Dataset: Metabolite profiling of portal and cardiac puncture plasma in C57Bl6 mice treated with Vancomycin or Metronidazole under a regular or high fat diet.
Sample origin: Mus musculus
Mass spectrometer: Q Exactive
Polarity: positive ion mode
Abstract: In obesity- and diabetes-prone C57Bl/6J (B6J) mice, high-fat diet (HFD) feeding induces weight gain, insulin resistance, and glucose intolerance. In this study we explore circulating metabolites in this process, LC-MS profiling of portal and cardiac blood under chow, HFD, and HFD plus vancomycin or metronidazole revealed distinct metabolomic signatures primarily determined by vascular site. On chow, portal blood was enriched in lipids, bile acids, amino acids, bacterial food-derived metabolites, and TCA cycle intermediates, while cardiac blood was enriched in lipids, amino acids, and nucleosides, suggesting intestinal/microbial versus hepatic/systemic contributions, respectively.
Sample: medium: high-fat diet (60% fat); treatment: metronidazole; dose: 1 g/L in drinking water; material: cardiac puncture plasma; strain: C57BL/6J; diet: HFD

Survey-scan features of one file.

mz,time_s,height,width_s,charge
114.066,494,2.3e5,7,-
157.096,494,2.0e5,3,-
333.120,495,3.6e5,4,-
169.051,495,2.5e5,1,-
136.021,495,1.7e5,2,-
506.203,495,1.7e5,2,-
138.052,495,1.2e6,3,-
512.332,495,4.7e5,4,1
118.076,495,2.1e5,4,-
519.318,495,1.9e5,4,-
90.976,495,1.6e5,2,-
160.033,495,1.1e6,2,-
240.100,495,4.6e5,4,-
172.058,496,8.4e5,3,2
276.178,496,2.0e5,3,-
534.313,496,4.4e5,3,1
124.086,496,1.8e5,5,-
382.116,496,7.3e5,3,1
217.128,496,4.4e5,3,1
398.090,497,7.7e5,3,1
518.816,497,3.8e5,7,1
207.164,497,1.8e5,2,2
413.320,497,1.7e5,3,1
220.018,497,5.3e5,4,1
186.057,497,1.8e5,3,-
249.106,498,1.7e5,3,-
90.976,498,2.2e5,10,-
245.179,499,2.1e5,4,-
207.205,500,3.6e5,2,1
243.181,500,7.1e5,3,1
148.113,501,2.0e5,6,-
365.114,502,2.2e6,4,1
143.153,502,3.7e5,17,-
199.156,502,3.8e5,4,2
136.047,504,1.2e6,1,-
540.327,504,9.8e5,7,2
357.294,504,6.1e5,3,1
146.979,504,3.0e5,41,-
175.107,504,1.7e5,4,-
276.142,504,4.8e5,4,1
385.289,504,4.7e5,6,1
123.080,504,2.6e5,26,-
173.077,504,2.3e5,10,-
105.110,505,1.2e6,2,-
379.173,505,8.2e5,3,1
145.169,505,2.6e5,222,-
128.070,505,1.8e5,15,-
375.713,505,4.9e5,3,1
81.017,505,2.7e5,64,-
185.988,505,2.6e5,14,-
133.073,505,2.6e6,1,-
112.017,506,1.6e5,13,-
286.123,506,2.2e5,4,-
90.054,506,2.2e6,1,1
202.074,506,4.3e5,4,2
184.071,506,1.9e5,3,-
163.122,506,5.4e5,4,1
548.267,506,2.2e5,4,-
432.168,506,1.9e5,4,-
376.214,506,1.9e5,4,-
161.037,506,1.7e5,5,-
176.040,507,5.8e5,4,-
307.108,507,4.1e5,4,-
142.990,507,3.2e5,15,-
438.176,507,3.0e5,4,-
172.030,507,3.0e5,8,-
152.021,507,2.8e5,8,-
137.050,507,2.8e5,5,-
301.099,507,2.6e5,4,-
122.096,507,1.8e5,2,-
403.140,507,1.8e5,3,1
149.022,507,1.6e5,7,-
525.282,507,3.2e5,4,-
118.064,507,2.7e5,63,-
155.055,507,2.5e5,5,-
87.078,507,1.6e5,2,-
161.969,507,3.7e5,13,-
102.127,508,2.2e6,1,-
547.264,508,1.1e6,4,-
163.132,508,8.6e5,87,-
678.330,508,6.0e5,4,1
234.000,508,5.0e5,4,-
235.996,508,2.5e5,2,-
275.026,508,2.3e5,4,-
163.964,508,2.0e5,13,-
286.129,508,8.9e5,5,-
347.147,508,7.7e5,5,1
143.958,508,7.5e5,12,-
114.066,508,6.5e5,6,-
264.141,508,3.4e5,5,-
172.058,508,2.7e5,3,-
518.314,508,1.9e5,3,-
132.072,508,1.7e6,2,-
180.571,508,3.8e5,3,-
205.081,508,3.1e5,4,-
111.020,509,3.9e5,13,-
141.982,509,3.1e5,11,-
135.101,509,3.1e5,41,-
186.980,509,1.9e6,14,-
139.987,509,7.6e5,13,-
145.954,509,4.5e5,12,-
188.977,509,2.9e5,12,-
334.183,509,1.7e5,3,-
360.135,509,1.8e6,5,1
140.995,509,8.4e5,14,-
491.204,509,3.0e5,4,1
190.117,509,2.2e5,3,-
140.961,509,1.8e5,14,-
167.153,510,2.1e5,33,-
171.035,510,1.8e5,8,-
257.201,510,8.0e5,4,2
177.099,510,1.7e5,3,-
189.122,511,8.1e5,4,1
563.342,511,2.4e5,7,-
583.399,511,1.8e5,4,1
226.011,511,7.8e5,14,1
131.533,511,3.2e5,12,-
113.070,511,2.0e5,4,-
198.084,511,2.1e6,3,1
292.203,511,7.2e5,4,2
214.058,511,3.2e5,3,1
428.331,512,1.7e5,4,1
220.065,512,2.1e5,4,-
146.080,512,5.7e5,4,-
153.069,512,4.6e5,1,-
257.030,512,1.7e5,3,1
562.339,513,1.2e6,8,2
387.305,513,2.0e5,3,1
245.074,513,3.3e5,20,-
241.057,513,2.6e5,4,-
175.053,513,1.9e5,4,-
217.103,513,1.7e5,12,-
409.112,513,1.7e5,11,-
175.107,513,3.5e5,4,-
181.987,513,2.8e5,15,1
153.570,515,8.9e5,2,2
288.103,515,3.3e5,4,1
194.095,515,1.6e5,4,2
343.085,516,1.0e6,4,1
327.111,516,9.4e5,3,1
154.067,516,2.8e5,4,2
144.555,516,2.0e5,4,-
198.086,516,3.1e5,3,1
110.008,517,3.8e5,1,-
196.153,517,1.8e5,14,-
128.018,518,1.3e6,1,-
169.045,518,8.8e5,1,-
221.168,518,1.4e6,4,2
216.062,518,8.8e5,3,-
130.016,518,2.9e5,1,-
262.127,518,3.7e5,3,1
255.089,518,1.8e5,4,1
75.100,519,4.8e5,2,-
194.569,519,2.1e5,3,2
94.044,519,8.9e5,1,-
245.159,519,2.3e5,4,1
584.352,520,1.2e6,10,2
112.006,520,8.3e5,2,-
130.016,520,9.9e5,2,1
585.355,520,3.2e5,8,-
256.211,520,6.1e5,3,1
82.537,520,5.8e5,2,-
193.061,520,3.7e5,5,1
253.182,520,3.2e5,4,-
152.032,520,2.2e5,2,-
112.006,521,1.1e6,1,1
100.111,521,1.7e5,15,-
94.045,521,2.4e6,2,-
170.045,521,6.9e5,5,-
261.142,521,3.9e5,3,-
94.545,521,3.4e5,3,-
355.977,521,2.5e5,3,-
241.998,521,2.3e6,4,1
291.974,521,4.9e5,5,-
114.558,521,4.7e5,6,-
95.043,521,4.1e5,5,-
82.013,521,4.0e5,6,-
223.987,522,5.4e5,4,1
284.206,522,3.6e5,5,2
268.958,522,3.0e5,5,-
94.044,522,2.4e6,2,-
152.038,522,1.8e6,7,1
243.995,522,6.9e5,4,1
146.029,522,6.6e5,6,-
268.012,522,1.6e5,4,-
111.009,523,1.0e6,6,-
276.117,523,5.7e5,5,-
123.040,523,4.9e5,5,-
129.022,523,3.0e5,4,-
177.995,523,2.5e5,6,-
244.211,523,1.6e6,4,1
562.339,523,3.3e5,6,1
91.542,523,1.8e5,4,-
85.027,524,5.9e5,2,-
94.546,524,2.3e5,5,-
155.029,524,2.2e5,5,-
145.049,524,4.7e5,4,-
205.119,524,7.8e5,3,-
226.103,524,5.2e5,4,-
293.188,524,1.6e5,3,2
129.065,525,4.5e5,3,-
330.146,525,2.9e5,3,-
195.122,526,7.6e5,459,-
248.147,526,4.4e5,4,1
272.206,526,2.6e5,4,-
365.158,527,1.6e5,3,-
125.985,527,1.7e6,2,-
606.867,527,8.5e5,8,2
188.034,527,1.8e5,5,-
167.012,527,1.9e6,2,-
262.163,527,8.6e5,4,1
606.365,528,1.3e6,9,-
84.959,528,4.4e5,2,-
84.959,529,1.1e6,2,-
132.138,529,2.8e5,4,1
102.127,530,2.6e6,2,-
257.975,530,1.6e5,8,-
221.168,531,2.8e5,4,-
168.015,531,6.6e5,13,1
280.991,531,2.2e5,5,1
239.965,531,1.7e5,6,-
84.959,532,2.4e6,1,-
102.033,532,7.4e5,2,-
584.854,533,2.5e5,8,2
214.916,533,3.6e5,8,-
165.119,533,2.7e5,4,-
152.946,534,7.7e5,11,-
255.942,534,6.8e5,8,-
99.531,534,3.9e5,4,-
90.525,534,3.4e5,4,-
125.020,534,1.6e5,3,-
184.093,534,2.3e6,4,1
163.109,534,2.0e6,4,-
111.038,534,1.1e6,8,-
122.546,534,6.8e5,6,-
323.215,534,3.9e5,2,-
171.004,534,3.7e5,5,-
296.968,534,3.1e5,11,-
345.197,534,1.8e5,2,-
628.377,534,1.3e6,9,2
248.147,534,7.0e5,5,-
200.067,534,5.1e5,3,-
129.978,534,3.3e5,12,-
170.957,534,2.1e5,11,-
273.953,535,4.0e5,9,-
232.926,535,2.8e5,8,-
173.200,535,2.8e5,47,-
185.022,536,1.6e6,13,-
193.973,536,5.7e5,13,-
128.070,536,2.1e5,3,-
187.125,536,1.8e5,8,-
240.179,536,2.5e5,49,-
141.065,537,1.3e6,5,-
84.959,537,2.3e6,5,-
208.038,537,1.1e6,14,-
243.181,538,9.7e5,4,2
176.163,538,9.1e5,4,1
309.135,539,1.8e5,3,-
142.025,539,1.8e5,8,-
138.054,540,2.4e5,4,-
341.288,540,4.3e5,4,1
606.365,541,3.5e5,9,-
139.097,541,1.7e5,4,-
173.077,541,4.2e5,8,1
102.033,541,3.0e5,1,-
650.892,542,7.4e5,9,-
651.393,542,2.8e5,9,-
650.390,544,1.1e6,10,-
330.145,544,1.9e5,2,-
102.127,544,2.4e6,2,-
126.054,544,2.1e5,105,-
84.959,545,1.2e6,6,-
273.119,545,4.3e5,3,-
156.041,545,1.5e6,7,-
100.075,545,2.2e5,36,-
294.211,546,3.6e5,3,-
628.879,547,3.0e5,5,-
276.201,547,1.7e6,3,1
118.082,547,1.1e6,1,-
143.153,547,3.0e5,62,-
99.531,547,1.7e5,4,-
141.113,549,3.3e5,4,-
159.123,549,1.4e6,3,1
81.017,549,2.2e5,138,-
100.111,549,1.7e5,424,-
102.127,550,2.6e6,8,-
672.403,550,8.8e5,8,1
278.216,551,2.3e5,4,1
454.281,551,1.7e5,7,3
217.103,551,1.6e5,24,-
672.905,551,5.5e5,10,-
173.077,551,4.1e5,9,-
243.181,551,2.7e5,4,2
157.169,551,1.7e6,4,1
214.080,551,1.7e5,6,-
229.117,552,2.1e5,6,-
119.089,553,5.0e5,5,-
174.134,555,5.6e5,4,-
241.029,555,6.5e5,6,-
140.603,556,2.1e5,3,-
292.196,557,2.4e6,6,-
140.606,557,7.2e5,4,-
84.959,557,5.9e5,1,-
279.202,557,6.2e5,3,1
110.581,557,2.3e5,3,-
695.418,557,2.2e5,7,2
293.199,557,2.6e5,6,1
197.100,558,1.4e6,4,1
371.210,558,4.4e5,3,1
130.097,558,4.4e5,5,-
158.091,558,2.7e5,3,-
650.892,558,2.6e5,10,-
259.069,558,1.7e5,4,-
176.115,558,1.3e6,5,1
694.415,558,7.0e5,8,2
84.959,558,5.8e5,2,-
468.956,559,2.3e5,8,-
287.140,559,4.6e5,4,-
469.291,560,1.8e5,4,3
189.133,560,4.4e5,4,1
75.099,561,5.0e5,8,-
110.071,561,5.7e5,2,-
118.085,562,1.9e6,2,-
322.152,562,3.6e5,5,1
157.073,562,2.1e5,7,1
110.071,563,6.4e5,5,1
240.027,563,1.7e5,7,-
170.024,563,1.7e5,4,-
116.070,564,1.4e6,1,-
118.085,564,1.6e6,1,-
716.428,565,4.3e5,9,1
178.058,565,1.4e6,7,1
102.127,565,2.6e6,12,-
118.085,565,1.7e6,5,-
716.930,565,3.2e5,8,-
70.065,565,2.0e5,3,-
134.100,566,4.6e5,4,-
212.102,566,2.8e5,4,1
115.086,566,1.3e6,2,1
155.078,566,4.3e5,7,-
483.631,566,3.1e5,7,3
89.107,567,1.5e6,2,-
84.959,567,4.0e5,16,-
72.080,568,9.4e5,1,-
130.085,568,3.3e5,1,-
89.107,568,1.4e6,2,1
115.086,569,6.6e5,2,-
169.094,569,1.4e6,1,-
102.127,570,2.4e6,3,-
115.086,570,1.0e6,3,-
221.148,570,3.8e5,3,1
498.975,571,1.6e5,1,-
694.415,572,2.7e5,10,2
118.064,572,2.1e5,130,-
131.083,572,2.0e5,3,-
262.149,572,1.8e5,3,-
167.153,572,1.6e5,171,-
499.250,572,3.1e5,3,-
293.216,572,2.7e5,4,-
359.161,572,2.5e5,3,-
315.198,572,1.7e5,4,-
191.075,572,9.5e5,4,1
231.063,572,5.6e5,5,-
498.641,572,3.4e5,7,3
477.267,572,2.4e5,3,-
331.162,572,1.8e5,3,-
521.231,572,2.3e5,2,-
148.109,573,1.6e6,4,-
185.068,573,4.9e5,5,-
101.107,573,3.2e5,3,-
689.314,573,1.6e5,2,-
498.307,573,4.5e5,8,1
738.441,573,2.8e5,7,2
100.075,573,2.0e5,7,-
226.115,574,4.5e5,4,-
204.133,574,8.0e5,4,1
170.091,574,6.0e5,7,1
217.153,574,2.8e5,3,1
163.132,575,7.3e5,213,-
248.111,575,2.1e5,4,-
128.070,575,1.9e5,34,-
132.076,575,5.5e5,8,-
245.074,575,2.6e5,150,-
203.138,576,2.6e5,3,-
246.154,576,7.9e5,3,1
127.105,576,3.9e5,1,-
109.075,577,3.5e5,1,-
102.127,578,2.5e6,12,-
109.075,578,1.0e6,1,-
109.075,579,1.2e6,2,1
127.099,579,2.8e5,4,-
127.105,580,1.8e6,4,-
191.138,580,2.8e5,5,1
512.982,580,4.4e5,8,-
513.651,580,1.8e5,6,-
188.127,580,7.4e5,14,-
483.631,580,1.7e5,9,3
513.317,581,3.3e5,8,1
716.428,581,1.9e5,10,-
144.101,581,8.3e5,4,1
